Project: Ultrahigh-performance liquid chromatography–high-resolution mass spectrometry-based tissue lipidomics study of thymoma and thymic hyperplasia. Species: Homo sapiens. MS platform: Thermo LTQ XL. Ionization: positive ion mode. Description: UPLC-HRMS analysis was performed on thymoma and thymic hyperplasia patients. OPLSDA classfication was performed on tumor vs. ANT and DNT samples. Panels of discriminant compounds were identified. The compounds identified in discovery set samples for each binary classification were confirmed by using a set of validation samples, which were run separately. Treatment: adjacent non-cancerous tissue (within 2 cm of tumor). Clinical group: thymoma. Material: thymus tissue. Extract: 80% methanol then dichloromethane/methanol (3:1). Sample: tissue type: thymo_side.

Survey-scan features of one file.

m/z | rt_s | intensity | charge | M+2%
824.576 | 354 | 9.7e3 | 1 | -
832.583 | 355 | 5.9e4 | 1 | -
768.551 | 355 | 2.8e4 | 1 | 13
715.572 | 355 | 1.9e4 | 1 | -
826.592 | 355 | 1.6e4 | 1 | -
880.588 | 355 | 1.3e4 | 1 | 25
784.509 | 355 | 1.1e4 | 1 | -
196.754 | 355 | 8.9e3 | - | -
718.535 | 355 | 8.7e3 | 1 | -
566.548 | 356 | 6.6e3 | 1 | -
196.760 | 358 | 8.5e3 | - | -
810.524 | 359 | 1.2e4 | 1 | -
738.504 | 360 | 7.1e3 | 1 | -
852.557 | 361 | 4.2e4 | 1 | 12
668.559 | 362 | 1.9e4 | 1 | -
145.169 | 364 | 8.0e4 | - | -
184.169 | 364 | 1.3e4 | - | -
196.762 | 364 | 7.0e3 | - | -
429.371 | 364 | 6.8e3 | 1 | -
174.160 | 365 | 8.6e4 | - | -
822.597 | 367 | 1.1e4 | 1 | 15
834.618 | 367 | 8.2e3 | 1 | -
241.252 | 370 | 1.6e4 | - | -
494.491 | 370 | 7.6e3 | 1 | -
240.268 | 371 | 5.5e4 | 1 | -
283.299 | 371 | 1.3e4 | 1 | -
196.757 | 371 | 6.4e3 | - | -
631.493 | 372 | 7.3e3 | 1 | -
103.111 | 373 | 2.2e4 | - | -
544.455 | 375 | 5.5e4 | 1 | -
266.284 | 375 | 8.7e3 | - | -
714.504 | 378 | 1.9e4 | 1 | 11
809.567 | 379 | 8.6e3 | - | -
661.641 | 379 | 7.3e3 | - | -
576.548 | 380 | 6.8e4 | 1 | 5
1024.675 | 381 | 3.5e4 | 1 | 16
770.567 | 382 | 5.4e4 | 1 | 5
858.597 | 382 | 2.2e4 | 1 | 17
1041.700 | 382 | 7.2e3 | 1 | -
691.572 | 383 | 8.9e3 | 1 | -
660.638 | 384 | 1.7e4 | - | -
708.508 | 384 | 6.6e3 | 1 | -
792.587 | 385 | 3.1e4 | 1 | 12
174.160 | 387 | 7.8e4 | - | -
742.571 | 387 | 1.6e4 | 1 | -
522.595 | 388 | 1.2e4 | - | -
552.496 | 388 | 6.1e3 | - | -
602.564 | 389 | 8.8e3 | 1 | -
510.486 | 390 | 1.9e4 | 1 | -
780.550 | 390 | 6.6e3 | - | -
904.588 | 391 | 6.5e3 | 1 | -
750.561 | 391 | 6.1e3 | - | -
841.520 | 392 | 8.4e3 | - | -
890.571 | 392 | 8.2e3 | - | -
773.536 | 394 | 6.5e4 | 1 | 10
704.642 | 394 | 2.3e4 | 1 | -
703.391 | 394 | 1.6e4 | 3 | -
703.267 | 394 | 1.1e4 | - | -
196.763 | 394 | 8.6e3 | - | -
703.513 | 395 | 5.7e4 | - | -
741.527 | 395 | 1.7e4 | 1 | -
703.904 | 395 | 1.3e4 | 2 | -
703.362 | 395 | 1.3e4 | 3 | -
703.378 | 395 | 1.2e4 | 3 | -
703.952 | 395 | 1.1e4 | - | -
703.974 | 395 | 1.0e4 | 3 | -
907.514 | 395 | 8.7e3 | - | -
703.283 | 395 | 8.5e3 | - | -
703.190 | 395 | 8.3e3 | 1 | 46
702.574 | 395 | 8.3e3 | - | -
703.206 | 395 | 7.8e3 | 1 | -
704.240 | 395 | 7.1e3 | 2 | -
704.751 | 395 | 6.1e3 | 2 | -
708.539 | 396 | 4.5e4 | - | -
715.549 | 396 | 3.9e4 | 2 | -
175.896 | 396 | 3.0e4 | 2 | -
1066.831 | 396 | 2.5e4 | 2 | -
703.812 | 396 | 1.5e4 | 2 | -
703.312 | 396 | 1.4e4 | 2 | -
703.334 | 396 | 1.3e4 | 2 | -
703.326 | 396 | 1.3e4 | 2 | -
766.570 | 396 | 1.2e4 | 1 | -
176.146 | 396 | 1.2e4 | - | -
703.854 | 396 | 1.2e4 | 2 | -
198.658 | 396 | 1.1e4 | - | -
703.876 | 396 | 9.8e3 | 2 | -
703.215 | 396 | 8.4e3 | - | -
730.027 | 396 | 8.4e3 | 2 | -
703.197 | 396 | 7.6e3 | 1 | 50
1065.845 | 396 | 7.6e3 | 2 | -
703.968 | 396 | 6.3e3 | 3 | -
704.547 | 397 | 8.7e4 | 1 | -
703.847 | 397 | 1.4e4 | 2 | -
703.318 | 397 | 1.3e4 | 2 | -
156.352 | 397 | 1.2e4 | - | -
703.298 | 397 | 1.1e4 | 2 | -
704.010 | 397 | 1.1e4 | 3 | -
703.929 | 397 | 1.0e4 | 2 | -
703.918 | 397 | 1.0e4 | 2 | -
703.862 | 397 | 1.0e4 | 3 | -
